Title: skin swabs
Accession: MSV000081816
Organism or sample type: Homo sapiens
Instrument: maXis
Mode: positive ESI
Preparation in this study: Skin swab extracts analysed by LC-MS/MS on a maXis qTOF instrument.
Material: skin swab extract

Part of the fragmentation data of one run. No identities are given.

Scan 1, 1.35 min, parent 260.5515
mz=113.9609 int=58 | mz=147.9815 int=100 | mz=176.0140 int=38 | mz=203.0217 int=34 | mz=223.9079 int=24

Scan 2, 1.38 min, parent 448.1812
mz=183.1091 int=6 | mz=184.1090 int=3 | mz=184.9765 int=4 | mz=227.1268 int=5 | mz=228.1210 int=100
mz=229.1210 int=21 | mz=243.0456 int=16 | mz=244.0527 int=7 | mz=245.0605 int=4 | mz=257.0533 int=4
mz=285.0217 int=4

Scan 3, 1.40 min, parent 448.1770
mz=101.0577 int=7 | mz=169.0062 int=6 | mz=183.1058 int=7 | mz=228.1214 int=100 | mz=228.1703 int=5
mz=229.1203 int=29 | mz=230.1217 int=6 | mz=237.0598 int=10 | mz=243.0472 int=51 | mz=244.0466 int=9
mz=319.8160 int=8 | mz=424.8853 int=5

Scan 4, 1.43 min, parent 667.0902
mz=188.0076 int=11 | mz=243.0476 int=9 | mz=269.9371 int=9 | mz=269.9687 int=12 | mz=281.1174 int=9
mz=311.9432 int=9 | mz=331.1435 int=14 | mz=349.9499 int=10 | mz=393.9619 int=14 | mz=413.9822 int=10
mz=477.9721 int=10 | mz=478.9806 int=10 | mz=482.0957 int=8 | mz=539.9991 int=25 | mz=558.0281 int=13
mz=570.4886 int=16 | mz=597.4823 int=11 | mz=622.0283 int=100 | mz=622.1730 int=11 | mz=622.4562 int=8
mz=623.0373 int=13 | mz=665.2888 int=8

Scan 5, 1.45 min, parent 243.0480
mz=177.9747 int=6 | mz=243.0474 int=100

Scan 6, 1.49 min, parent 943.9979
mz=170.0697 int=62 | mz=228.1196 int=100 | mz=394.8604 int=47 | mz=455.7855 int=31 | mz=458.7837 int=79
mz=468.9154 int=61 | mz=511.8155 int=74 | mz=516.6968 int=44 | mz=525.7490 int=53 | mz=554.4191 int=84
mz=561.8636 int=47 | mz=571.9457 int=37 | mz=607.9423 int=68 | mz=656.9484 int=22 | mz=731.2913 int=55
mz=740.8996 int=39 | mz=741.0417 int=72 | mz=770.8348 int=28 | mz=771.9277 int=53 | mz=859.9282 int=17
mz=872.6849 int=35 | mz=905.0424 int=20

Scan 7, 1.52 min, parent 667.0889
mz=331.9531 int=12 | mz=374.1298 int=6 | mz=413.9788 int=10 | mz=415.9879 int=7 | mz=437.9650 int=8
mz=463.0223 int=8 | mz=540.0153 int=8 | mz=558.0244 int=5 | mz=558.0414 int=5 | mz=622.0292 int=100
mz=622.0974 int=6 | mz=623.0406 int=35

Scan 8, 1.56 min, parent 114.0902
mz=113.0213 int=18 | mz=113.9578 int=43 | mz=114.0915 int=100 | mz=114.1531 int=4

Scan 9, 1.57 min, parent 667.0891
mz=228.1137 int=14 | mz=250.9167 int=12 | mz=267.9418 int=13 | mz=269.9308 int=24 | mz=274.9385 int=17
mz=290.9268 int=10 | mz=293.9953 int=20 | mz=400.9366 int=9 | mz=402.4337 int=12 | mz=409.8538 int=10
mz=425.9366 int=16 | mz=426.9651 int=12 | mz=455.9901 int=8 | mz=477.9962 int=22 | mz=494.0135 int=11
mz=537.6967 int=16 | mz=540.0014 int=11 | mz=558.0201 int=11 | mz=613.8063 int=11 | mz=622.0283 int=100
mz=623.0898 int=10 | mz=637.0897 int=8

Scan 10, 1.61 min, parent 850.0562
mz=228.1187 int=9 | mz=229.1203 int=8 | mz=245.9431 int=12 | mz=297.9410 int=12 | mz=299.8834 int=8
mz=357.9546 int=15 | mz=411.9391 int=17 | mz=418.7493 int=8 | mz=463.0006 int=8 | mz=623.0245 int=11
mz=645.9941 int=6 | mz=655.9432 int=7 | mz=658.2407 int=7 | mz=675.9888 int=20 | mz=676.9740 int=13
mz=708.3622 int=8 | mz=708.7276 int=7 | mz=717.0302 int=11 | mz=807.9989 int=100 | mz=809.0309 int=12
mz=809.9995 int=9 | mz=850.0647 int=54

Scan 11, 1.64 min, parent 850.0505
mz=228.1162 int=26 | mz=245.9292 int=4 | mz=245.9538 int=9 | mz=247.9287 int=7 | mz=256.9742 int=7
mz=259.9595 int=3 | mz=339.9409 int=6 | mz=410.8616 int=7 | mz=472.9466 int=7 | mz=544.5699 int=9
mz=675.9720 int=14 | mz=676.9802 int=4 | mz=696.8908 int=9 | mz=706.9845 int=8 | mz=736.7997 int=5
mz=737.8374 int=12 | mz=744.7688 int=5 | mz=790.7897 int=6 | mz=808.0065 int=100 | mz=809.0134 int=26
mz=810.0156 int=8 | mz=850.0460 int=31

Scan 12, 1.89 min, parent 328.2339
mz=236.1194 int=7 | mz=239.1994 int=7 | mz=283.1752 int=69 | mz=284.1752 int=25 | mz=303.2658 int=6
mz=309.1828 int=9 | mz=310.1815 int=12 | mz=326.2130 int=6 | mz=328.2331 int=100

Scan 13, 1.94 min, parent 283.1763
mz=89.0611 int=58 | mz=133.0840 int=100 | mz=145.0130 int=23 | mz=177.1120 int=63 | mz=188.9914 int=45
mz=217.8614 int=27 | mz=218.9101 int=23 | mz=229.1223 int=46 | mz=238.1663 int=48 | mz=241.1984 int=27
mz=259.0525 int=28 | mz=264.0467 int=30 | mz=266.1573 int=81

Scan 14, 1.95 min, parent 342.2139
mz=103.0806 int=15 | mz=131.0873 int=8 | mz=175.1016 int=26 | mz=222.8871 int=3 | mz=251.1405 int=23
mz=252.1492 int=16 | mz=255.2075 int=15 | mz=263.1630 int=28 | mz=279.1347 int=22 | mz=282.9581 int=14
mz=297.1561 int=73 | mz=326.2263 int=24 | mz=342.2118 int=100

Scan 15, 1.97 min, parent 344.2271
mz=172.0630 int=34 | mz=175.0943 int=22 | mz=199.1744 int=18 | mz=217.1513 int=22 | mz=230.8678 int=19
mz=245.1365 int=24 | mz=251.1456 int=57 | mz=263.1456 int=100 | mz=264.1436 int=19 | mz=266.0988 int=15
mz=274.7947 int=22 | mz=279.1437 int=34 | mz=297.1552 int=44 | mz=298.1834 int=24 | mz=326.2220 int=32
mz=330.1467 int=19 | mz=342.2103 int=27

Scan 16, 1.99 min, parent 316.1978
mz=87.0454 int=46 | mz=102.0579 int=20 | mz=117.0860 int=13 | mz=131.0470 int=13 | mz=133.0842 int=33
mz=134.0977 int=24 | mz=149.0550 int=15 | mz=175.0949 int=76 | mz=182.0264 int=22 | mz=187.9722 int=11
mz=195.0955 int=13 | mz=219.1247 int=20 | mz=224.0681 int=18 | mz=247.8841 int=25 | mz=251.1505 int=21
mz=263.1160 int=25 | mz=263.1554 int=47 | mz=264.1494 int=47 | mz=297.1590 int=100 | mz=299.1589 int=12
mz=300.2019 int=13 | mz=314.1753 int=20

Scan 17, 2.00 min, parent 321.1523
mz=247.1037 int=5 | mz=268.9258 int=7 | mz=278.1627 int=7 | mz=299.0758 int=5 | mz=303.1403 int=53
mz=319.1452 int=22 | mz=321.1500 int=100

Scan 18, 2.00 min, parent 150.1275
mz=91.0542 int=16 | mz=92.0593 int=9 | mz=119.0883 int=20 | mz=120.0958 int=9 | mz=131.9985 int=8
mz=150.1250 int=100

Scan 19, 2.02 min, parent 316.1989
mz=87.0438 int=28 | mz=103.0356 int=26 | mz=125.0578 int=23 | mz=131.0629 int=31 | mz=149.0580 int=23
mz=175.0945 int=23 | mz=176.0939 int=27 | mz=216.1225 int=100 | mz=245.1401 int=18 | mz=251.1422 int=19
mz=258.2695 int=23 | mz=263.1449 int=59 | mz=264.1547 int=65 | mz=271.0047 int=22 | mz=279.1306 int=19
mz=279.1838 int=30 | mz=281.1566 int=18 | mz=283.1649 int=25 | mz=294.0209 int=21 | mz=297.1581 int=58
mz=298.1633 int=49 | mz=299.2000 int=26

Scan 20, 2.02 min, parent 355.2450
mz=116.0705 int=100 | mz=160.0955 int=97 | mz=204.0978 int=30 | mz=204.1250 int=75 | mz=217.0487 int=18
mz=248.1544 int=82 | mz=282.1862 int=100 | mz=283.1931 int=20 | mz=290.8862 int=27 | mz=292.1730 int=55
mz=297.1411 int=18 | mz=310.1831 int=72 | mz=311.1328 int=23 | mz=311.1937 int=53 | mz=318.0097 int=18
mz=336.2089 int=20

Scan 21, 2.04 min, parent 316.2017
mz=87.0442 int=53 | mz=175.0989 int=30 | mz=176.0886 int=23 | mz=216.1207 int=21 | mz=263.1466 int=100
mz=283.0812 int=22 | mz=288.1301 int=18 | mz=297.1512 int=29 | mz=298.9759 int=24

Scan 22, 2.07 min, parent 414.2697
mz=220.1485 int=3 | mz=228.1222 int=7 | mz=230.1030 int=9 | mz=282.8932 int=7 | mz=307.1882 int=9
mz=308.2019 int=6 | mz=318.9260 int=3 | mz=367.2231 int=10 | mz=369.2253 int=7 | mz=371.2078 int=4
mz=373.9979 int=8 | mz=414.2735 int=100

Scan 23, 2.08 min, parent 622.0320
mz=84.0380 int=3 | mz=186.9604 int=5 | mz=224.9641 int=4 | mz=231.1274 int=2 | mz=241.9367 int=3
mz=267.9520 int=3 | mz=288.9366 int=2 | mz=311.9626 int=2 | mz=352.9389 int=2 | mz=476.0910 int=3
mz=477.9825 int=9 | mz=485.2685 int=3 | mz=513.3148 int=4 | mz=520.3286 int=3 | mz=520.8035 int=3
mz=540.0056 int=11 | mz=541.0261 int=3 | mz=558.0342 int=3 | mz=560.1815 int=3 | mz=575.1074 int=2
mz=577.7416 int=3 | mz=622.0321 int=100

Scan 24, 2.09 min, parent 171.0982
mz=88.9790 int=10 | mz=171.0999 int=100

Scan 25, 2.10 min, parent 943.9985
mz=169.1016 int=27 | mz=245.1398 int=18 | mz=377.1288 int=32 | mz=412.2629 int=16 | mz=437.1375 int=15
mz=522.2667 int=6 | mz=567.3338 int=20 | mz=568.0681 int=15 | mz=670.3482 int=8 | mz=680.9948 int=25
mz=696.1994 int=20 | mz=707.0786 int=28 | mz=741.3348 int=27 | mz=771.7812 int=28 | mz=771.8675 int=27
mz=817.9131 int=5 | mz=859.4365 int=39 | mz=866.2180 int=30 | mz=924.8124 int=26 | mz=941.0168 int=30
mz=941.5958 int=20 | mz=944.0045 int=100

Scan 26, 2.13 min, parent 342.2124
mz=129.0601 int=6 | mz=130.0899 int=15 | mz=146.0709 int=9 | mz=171.1016 int=12 | mz=177.1184 int=12
mz=207.0717 int=11 | mz=235.1226 int=21 | mz=259.7499 int=4 | mz=269.1578 int=15 | mz=273.0745 int=10
mz=289.1052 int=6 | mz=297.0787 int=19 | mz=297.1544 int=76 | mz=298.1577 int=9 | mz=299.1599 int=11
mz=306.2729 int=19 | mz=314.0024 int=10 | mz=324.1969 int=12 | mz=327.1959 int=12 | mz=342.2097 int=100

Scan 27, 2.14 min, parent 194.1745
mz=111.1154 int=91 | mz=194.1765 int=100

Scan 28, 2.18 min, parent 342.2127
mz=86.0575 int=9 | mz=103.0414 int=8 | mz=131.0653 int=5 | mz=133.0850 int=4 | mz=173.0832 int=4
mz=177.1091 int=5 | mz=193.1037 int=3 | mz=207.0727 int=4 | mz=235.1074 int=4 | mz=279.1451 int=11
mz=279.9872 int=7 | mz=280.0645 int=6 | mz=280.1434 int=4 | mz=287.1374 int=4 | mz=292.1660 int=5
mz=297.1541 int=100 | mz=298.1530 int=13 | mz=302.9238 int=5 | mz=324.1964 int=9 | mz=327.2103 int=9
mz=340.2295 int=5 | mz=342.2136 int=63

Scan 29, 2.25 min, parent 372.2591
mz=89.0604 int=3 | mz=103.0383 int=3 | mz=116.0712 int=3 | mz=133.0856 int=7 | mz=160.0769 int=3
mz=160.0971 int=5 | mz=177.1185 int=2 | mz=221.1351 int=4 | mz=239.1511 int=4 | mz=248.1508 int=3
mz=275.1210 int=2 | mz=283.1817 int=4 | mz=309.1593 int=2 | mz=326.2222 int=3 | mz=327.1401 int=2
mz=327.2003 int=73 | mz=328.1982 int=10 | mz=329.2043 int=2 | mz=336.2003 int=5 | mz=354.2101 int=27
mz=355.2096 int=4 | mz=372.2599 int=100

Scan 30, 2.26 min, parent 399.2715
mz=116.0683 int=25 | mz=160.0978 int=37 | mz=161.0980 int=22 | mz=176.1296 int=30 | mz=204.0246 int=11
mz=204.1209 int=32 | mz=248.1438 int=26 | mz=250.1418 int=17 | mz=254.0862 int=18 | mz=296.1903 int=11
mz=309.1573 int=19 | mz=310.1400 int=9 | mz=311.1547 int=12 | mz=326.2180 int=22 | mz=327.2043 int=26
mz=336.1943 int=20 | mz=336.3677 int=5 | mz=354.2122 int=100 | mz=355.2158 int=54 | mz=356.1808 int=18
mz=356.2220 int=14 | mz=382.2129 int=12

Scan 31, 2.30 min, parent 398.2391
mz=133.0869 int=37 | mz=144.0634 int=28 | mz=160.0923 int=19 | mz=204.1210 int=92 | mz=205.1218 int=13
mz=220.1519 int=29 | mz=238.1586 int=16 | mz=248.1466 int=100 | mz=249.1426 int=15 | mz=292.1711 int=48
mz=294.1811 int=11 | mz=326.2201 int=14 | mz=329.2421 int=10 | mz=337.2212 int=17 | mz=354.2140 int=57
mz=355.2144 int=13 | mz=370.2472 int=11 | mz=371.2448 int=13 | mz=380.2231 int=33 | mz=382.1658 int=14
mz=382.2021 int=15 | mz=384.2097 int=12

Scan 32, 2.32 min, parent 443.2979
mz=118.0830 int=6 | mz=160.0964 int=22 | mz=173.0140 int=5 | mz=204.1185 int=6 | mz=205.1209 int=7
mz=248.1498 int=20 | mz=249.1471 int=14 | mz=251.1195 int=6 | mz=263.1684 int=5 | mz=336.1782 int=6
mz=370.2422 int=23 | mz=379.2031 int=6 | mz=380.2271 int=12 | mz=382.2245 int=6 | mz=398.0542 int=5
mz=398.2394 int=100 | mz=399.1733 int=5 | mz=399.2339 int=37 | mz=399.2805 int=4 | mz=402.3576 int=3

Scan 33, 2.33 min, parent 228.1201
mz=153.0932 int=10 | mz=228.1198 int=100

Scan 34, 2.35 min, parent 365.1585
mz=305.1552 int=16 | mz=363.1628 int=100

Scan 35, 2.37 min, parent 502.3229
mz=119.0851 int=3 | mz=127.0741 int=3 | mz=132.1002 int=3 | mz=142.0513 int=2 | mz=162.0979 int=3
mz=163.0758 int=3 | mz=176.1234 int=3 | mz=183.1269 int=2 | mz=202.1451 int=3 | mz=221.1155 int=3
mz=221.1558 int=2 | mz=247.0676 int=4 | mz=264.1423 int=2 | mz=264.1823 int=7 | mz=278.1710 int=2
mz=308.2020 int=11 | mz=309.2163 int=3 | mz=352.2274 int=8 | mz=382.9967 int=3 | mz=398.1888 int=3
mz=441.2799 int=3 | mz=502.3230 int=100

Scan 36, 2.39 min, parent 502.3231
mz=169.0187 int=13 | mz=177.0869 int=11 | mz=178.1134 int=17 | mz=186.1385 int=27 | mz=219.1013 int=14
mz=231.1405 int=16 | mz=259.1254 int=13 | mz=264.1874 int=20 | mz=268.1812 int=22 | mz=285.1375 int=10
mz=296.1275 int=13 | mz=336.1226 int=9 | mz=340.2165 int=8 | mz=349.3852 int=10 | mz=350.4245 int=8
mz=352.2323 int=16 | mz=420.2675 int=8 | mz=458.2638 int=9 | mz=468.2489 int=17 | mz=486.2496 int=19
mz=499.9926 int=7 | mz=502.3228 int=100

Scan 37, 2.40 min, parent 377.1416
mz=117.0731 int=23 | mz=119.0766 int=20 | mz=143.0520 int=17 | mz=188.1270 int=24 | mz=199.1079 int=7
mz=205.0901 int=28 | mz=207.1048 int=12 | mz=228.1217 int=23 | mz=230.0252 int=17 | mz=240.9588 int=23
mz=242.1274 int=21 | mz=291.2766 int=20 | mz=314.2156 int=19 | mz=321.1283 int=20 | mz=325.1237 int=11
mz=335.2101 int=19 | mz=335.3017 int=5 | mz=361.2252 int=24 | mz=375.1113 int=17 | mz=375.1668 int=23
mz=377.1421 int=100

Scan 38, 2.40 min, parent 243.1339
mz=86.0957 int=57 | mz=87.0977 int=34 | mz=132.0993 int=35 | mz=172.0915 int=25 | mz=197.1254 int=38
mz=198.1310 int=24 | mz=199.0242 int=5 | mz=201.1871 int=24 | mz=243.1300 int=100

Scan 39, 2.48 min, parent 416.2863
mz=133.0857 int=2 | mz=177.1095 int=7 | mz=204.1236 int=1 | mz=222.1378 int=2 | mz=228.1300 int=2
mz=235.1267 int=1 | mz=248.1476 int=2 | mz=327.2000 int=3 | mz=370.2401 int=5 | mz=371.2293 int=45
mz=372.2288 int=5 | mz=373.2302 int=2 | mz=398.2368 int=35 | mz=399.2471 int=4 | mz=400.2415 int=2
mz=416.2863 int=100

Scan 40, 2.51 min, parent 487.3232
mz=160.0943 int=12 | mz=161.0992 int=5 | mz=204.1221 int=25 | mz=221.1534 int=4 | mz=248.1495 int=37
mz=249.1716 int=3 | mz=292.1761 int=27 | mz=293.1775 int=6 | mz=336.2012 int=13 | mz=414.2666 int=12
mz=415.2814 int=3 | mz=424.2559 int=4 | mz=425.2536 int=4 | mz=442.2646 int=100 | mz=443.2712 int=25
mz=444.2716 int=5 | mz=472.2789 int=7 | mz=487.3190 int=5

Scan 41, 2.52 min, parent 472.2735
mz=102.0667 int=30 | mz=125.0589 int=36 | mz=126.0660 int=34 | mz=175.1161 int=32 | mz=208.9412 int=45
mz=234.1309 int=36 | mz=248.1467 int=30 | mz=269.0580 int=35 | mz=278.1560 int=44 | mz=338.2221 int=44
mz=350.2111 int=32 | mz=370.2493 int=33 | mz=379.9879 int=35 | mz=391.0226 int=54 | mz=402.9323 int=36
mz=426.2302 int=31 | mz=427.2374 int=37 | mz=439.1111 int=30 | mz=456.2776 int=100 | mz=457.2415 int=82
mz=470.2173 int=37 | mz=470.2944 int=45

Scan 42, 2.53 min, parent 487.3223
mz=160.0951 int=12 | mz=190.1053 int=21 | mz=204.1238 int=22 | mz=210.1104 int=10 | mz=220.1534 int=11
mz=232.1254 int=11 | mz=248.1438 int=22 | mz=249.1512 int=18 | mz=264.1845 int=10 | mz=278.1602 int=20
mz=283.0308 int=12 | mz=292.1763 int=44 | mz=322.1956 int=11 | mz=336.1944 int=18 | mz=350.1827 int=12
mz=382.2438 int=23 | mz=442.2652 int=100 | mz=442.3176 int=14 | mz=443.2642 int=27 | mz=454.2648 int=17
mz=457.6964 int=10 | mz=472.2744 int=70

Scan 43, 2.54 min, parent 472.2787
mz=80.9463 int=12 | mz=131.0906 int=12 | mz=174.1114 int=22 | mz=204.1101 int=14 | mz=218.0967 int=13
mz=218.1356 int=30 | mz=234.1331 int=18 | mz=235.1416 int=12 | mz=262.1627 int=50 | mz=306.1853 int=14
mz=322.1811 int=16 | mz=350.2172 int=17 | mz=438.2628 int=12 | mz=439.2716 int=20 | mz=451.9070 int=11
mz=456.2384 int=55 | mz=456.2758 int=100 | mz=457.1668 int=13 | mz=457.2357 int=15 | mz=457.2737 int=21
mz=470.2162 int=11 | mz=472.2723 int=23

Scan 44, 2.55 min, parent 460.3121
mz=133.0593 int=1 | mz=133.0879 int=5 | mz=177.1120 int=5 | mz=221.1351 int=2 | mz=283.1781 int=1
mz=306.1905 int=1 | mz=309.1929 int=2 | mz=327.1938 int=2 | mz=415.2534 int=34 | mz=416.2543 int=6
mz=442.2662 int=10 | mz=443.2603 int=2 | mz=460.3113 int=100

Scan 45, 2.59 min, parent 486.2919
mz=158.0879 int=4 | mz=160.0926 int=14 | mz=176.1286 int=9 | mz=204.1255 int=14 | mz=206.1235 int=4
mz=248.1499 int=28 | mz=264.1805 int=11 | mz=292.1750 int=34 | mz=293.1808 int=11 | mz=336.1956 int=15
mz=337.2056 int=6 | mz=380.2247 int=24 | mz=414.2491 int=5 | mz=424.2509 int=5 | mz=442.2648 int=38
mz=443.2632 int=8 | mz=452.2467 int=5 | mz=458.2924 int=13 | mz=468.2747 int=14 | mz=470.2712 int=5
mz=484.1599 int=4 | mz=486.2907 int=100

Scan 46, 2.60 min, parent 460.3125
mz=103.0399 int=1 | mz=133.0868 int=4 | mz=177.1102 int=5 | mz=263.1674 int=2 | mz=265.1629 int=2
mz=327.1982 int=3 | mz=372.2466 int=2 | mz=415.2535 int=44 | mz=416.2587 int=6 | mz=442.2649 int=23
mz=443.2090 int=3 | mz=443.2586 int=4 | mz=460.3109 int=100

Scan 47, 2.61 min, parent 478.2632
mz=149.0935 int=5 | mz=174.0803 int=6 | mz=177.1143 int=12 | mz=219.0469 int=6 | mz=225.0942 int=9
mz=227.1505 int=4 | mz=236.1173 int=8 | mz=268.1172 int=5 | mz=291.1557 int=8 | mz=371.0068 int=7
mz=417.1596 int=5 | mz=430.2416 int=6 | mz=431.2367 int=7 | mz=436.2367 int=9 | mz=443.1275 int=8
mz=475.2902 int=21 | mz=475.3296 int=5 | mz=475.3629 int=10 | mz=476.2183 int=11 | mz=476.2730 int=7
mz=476.3021 int=15 | mz=478.2638 int=100

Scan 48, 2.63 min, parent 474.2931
mz=131.0658 int=4 | mz=133.0810 int=8 | mz=147.0613 int=5 | mz=174.1132 int=4 | mz=228.1180 int=7
mz=235.1270 int=6 | mz=247.1209 int=4 | mz=268.1059 int=3 | mz=323.1620 int=4 | mz=350.1501 int=4
mz=368.2094 int=4 | mz=371.1857 int=5 | mz=380.2211 int=4 | mz=399.1934 int=6 | mz=429.2375 int=24
mz=430.2295 int=7 | mz=456.2651 int=8 | mz=457.1770 int=4 | mz=457.2849 int=7 | mz=458.2918 int=5
mz=472.3083 int=6 | mz=474.2878 int=100

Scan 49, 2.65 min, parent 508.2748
mz=217.1268 int=3 | mz=222.9351 int=5 | mz=231.0503 int=2 | mz=234.8690 int=3 | mz=261.1256 int=3
mz=307.0864 int=4 | mz=347.1754 int=4 | mz=372.9600 int=3 | mz=415.6711 int=5 | mz=449.2519 int=2
mz=452.9583 int=4 | mz=463.2218 int=2 | mz=464.2113 int=3 | mz=489.1453 int=4 | mz=505.3538 int=11
mz=506.2384 int=2 | mz=506.3121 int=2 | mz=506.3806 int=3 | mz=508.2701 int=100

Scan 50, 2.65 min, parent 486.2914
mz=89.0585 int=46 | mz=161.0726 int=40 | mz=191.0908 int=43 | mz=232.1136 int=51 | mz=247.0956 int=46
mz=248.1472 int=97 | mz=249.1374 int=41 | mz=264.1783 int=49 | mz=292.1750 int=100 | mz=296.1227 int=44
mz=336.2058 int=37 | mz=338.2261 int=55 | mz=343.9077 int=52 | mz=397.1850 int=60 | mz=425.2273 int=43
mz=440.2397 int=50 | mz=443.2100 int=41 | mz=443.2678 int=81 | mz=467.1865 int=37 | mz=467.2526 int=37
mz=468.2902 int=38 | mz=483.2688 int=55

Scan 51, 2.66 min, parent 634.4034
mz=174.1302 int=14 | mz=187.0289 int=17 | mz=187.1049 int=30 | mz=214.0731 int=17 | mz=226.0046 int=13
mz=251.9550 int=25 | mz=353.2002 int=14 | mz=398.2103 int=14 | mz=405.9698 int=17 | mz=422.8991 int=17
mz=426.2187 int=25 | mz=444.2384 int=25 | mz=500.9981 int=30 | mz=508.2793 int=20 | mz=546.9023 int=18
mz=561.2659 int=31 | mz=568.3019 int=20 | mz=588.3315 int=20 | mz=591.1273 int=14 | mz=591.3598 int=14
mz=607.2631 int=13 | mz=634.3999 int=100

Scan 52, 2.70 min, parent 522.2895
mz=135.0426 int=2 | mz=217.1011 int=3 | mz=219.1422 int=3 | mz=220.1470 int=2 | mz=236.1327 int=2
mz=253.0818 int=3 | mz=261.1320 int=3 | mz=306.1491 int=3 | mz=308.1752 int=2 | mz=308.1989 int=2
mz=341.1778 int=2 | mz=391.2199 int=2 | mz=396.2303 int=2 | mz=406.8404 int=2 | mz=459.2816 int=2
mz=475.2496 int=2 | mz=478.1391 int=3 | mz=494.0417 int=2 | mz=502.3036 int=3 | mz=519.3203 int=12
mz=520.3237 int=2 | mz=522.2870 int=100

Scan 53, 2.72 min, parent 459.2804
mz=89.0592 int=39 | mz=90.0580 int=20 | mz=132.0744 int=38 | mz=133.0884 int=90 | mz=160.1098 int=20
mz=161.1127 int=24 | mz=175.1132 int=19 | mz=177.1115 int=100 | mz=179.1258 int=25 | mz=190.0243 int=22
mz=221.1346 int=42 | mz=255.9443 int=16 | mz=327.2034 int=18 | mz=342.0545 int=21 | mz=353.2137 int=16
mz=359.0770 int=21 | mz=397.2357 int=25 | mz=399.0976 int=16 | mz=401.0792 int=16 | mz=410.8671 int=18
mz=443.2570 int=37 | mz=456.2665 int=37

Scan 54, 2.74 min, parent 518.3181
mz=130.0853 int=7 | mz=133.0872 int=12 | mz=176.9763 int=6 | mz=177.1100 int=10 | mz=191.0874 int=5
mz=228.1184 int=6 | mz=229.1009 int=6 | mz=232.1529 int=9 | mz=239.0248 int=6 | mz=249.9930 int=6
mz=259.2003 int=6 | mz=276.1831 int=7 | mz=306.1937 int=6 | mz=402.1099 int=8 | mz=473.2584 int=21
mz=476.7426 int=6 | mz=498.4762 int=6 | mz=500.3177 int=23 | mz=501.2993 int=7 | mz=503.3114 int=6
mz=516.3016 int=8 | mz=518.3113 int=100

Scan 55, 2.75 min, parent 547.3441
mz=86.0609 int=27 | mz=115.9592 int=27 | mz=174.1190 int=25 | mz=218.1364 int=79 | mz=219.1325 int=24
mz=248.1485 int=37 | mz=262.1645 int=76 | mz=263.1656 int=27 | mz=292.1733 int=36 | mz=306.1853 int=56
mz=336.2067 int=78 | mz=350.2149 int=37 | mz=394.2408 int=41 | mz=395.2322 int=35 | mz=438.2602 int=31
mz=473.2530 int=25 | mz=500.2982 int=59 | mz=530.3255 int=100 | mz=531.3176 int=29 | mz=544.3318 int=75
mz=545.3245 int=29 | mz=547.3419 int=30

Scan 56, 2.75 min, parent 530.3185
mz=160.0962 int=18 | mz=165.0424 int=19 | mz=204.1216 int=18 | mz=206.1308 int=21 | mz=211.1467 int=17
mz=230.0885 int=20 | mz=248.1486 int=21 | mz=282.1535 int=11 | mz=283.2105 int=15 | mz=288.0329 int=15
mz=324.1196 int=14 | mz=358.4313 int=12 | mz=377.1597 int=14 | mz=387.0723 int=14 | mz=408.2130 int=16
mz=436.1165 int=13 | mz=486.2528 int=27 | mz=488.2266 int=20 | mz=499.3011 int=12 | mz=511.2363 int=12
mz=511.8559 int=16 | mz=530.3141 int=100

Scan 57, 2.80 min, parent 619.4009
mz=133.0880 int=4 | mz=204.1225 int=9 | mz=220.1532 int=4 | mz=248.1485 int=25 | mz=278.1667 int=5
mz=292.1774 int=18 | mz=309.2115 int=4 | mz=336.2018 int=31 | mz=337.2051 int=4 | mz=380.2288 int=29
mz=381.2290 int=9 | mz=415.9899 int=4 | mz=424.2577 int=11 | mz=468.2770 int=6 | mz=540.0163 int=4
mz=546.3498 int=6 | mz=556.3344 int=4 | mz=574.3412 int=100 | mz=575.3486 int=25 | mz=576.3456 int=7
mz=604.3503 int=10 | mz=619.4036 int=6

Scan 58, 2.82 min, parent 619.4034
mz=210.9534 int=6 | mz=232.1182 int=7 | mz=248.1515 int=14 | mz=262.0594 int=6 | mz=292.1779 int=10
mz=323.2308 int=8 | mz=336.2025 int=35 | mz=337.2091 int=8 | mz=352.2404 int=7 | mz=363.2604 int=9
mz=367.1339 int=6 | mz=380.2283 int=20 | mz=424.2449 int=11 | mz=454.2664 int=7 | mz=540.0124 int=10
mz=546.3320 int=10 | mz=555.3313 int=7 | mz=574.3405 int=100 | mz=575.3479 int=25 | mz=576.3528 int=15
mz=585.3439 int=7 | mz=604.3526 int=34

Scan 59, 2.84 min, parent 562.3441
mz=89.0559 int=10 | mz=103.0364 int=8 | mz=171.0630 int=8 | mz=177.1099 int=24 | mz=262.1348 int=8
mz=262.1662 int=7 | mz=264.1864 int=7 | mz=283.1063 int=8 | mz=301.1070 int=10 | mz=399.6792 int=7
mz=429.2414 int=8 | mz=453.9441 int=10 | mz=498.1062 int=9 | mz=498.9501 int=8 | mz=517.2715 int=16
mz=544.3293 int=24 | mz=545.3257 int=23 | mz=547.2728 int=7 | mz=547.3279 int=39 | mz=548.3346 int=8
mz=560.2632 int=9 | mz=562.3459 int=100

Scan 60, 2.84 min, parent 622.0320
mz=133.0918 int=4 | mz=212.9090 int=4 | mz=235.0287 int=5 | mz=239.0777 int=4 | mz=245.1589 int=6
mz=251.0567 int=4 | mz=287.9404 int=5 | mz=290.9339 int=4 | mz=291.9371 int=6 | mz=336.2088 int=6
mz=338.3199 int=5 | mz=350.9514 int=4 | mz=394.0240 int=4 | mz=424.3355 int=5 | mz=477.9830 int=5
mz=510.5598 int=4 | mz=540.0082 int=12 | mz=574.3306 int=5 | mz=602.3104 int=5 | mz=604.3618 int=4
mz=620.3503 int=5 | mz=622.0308 int=100
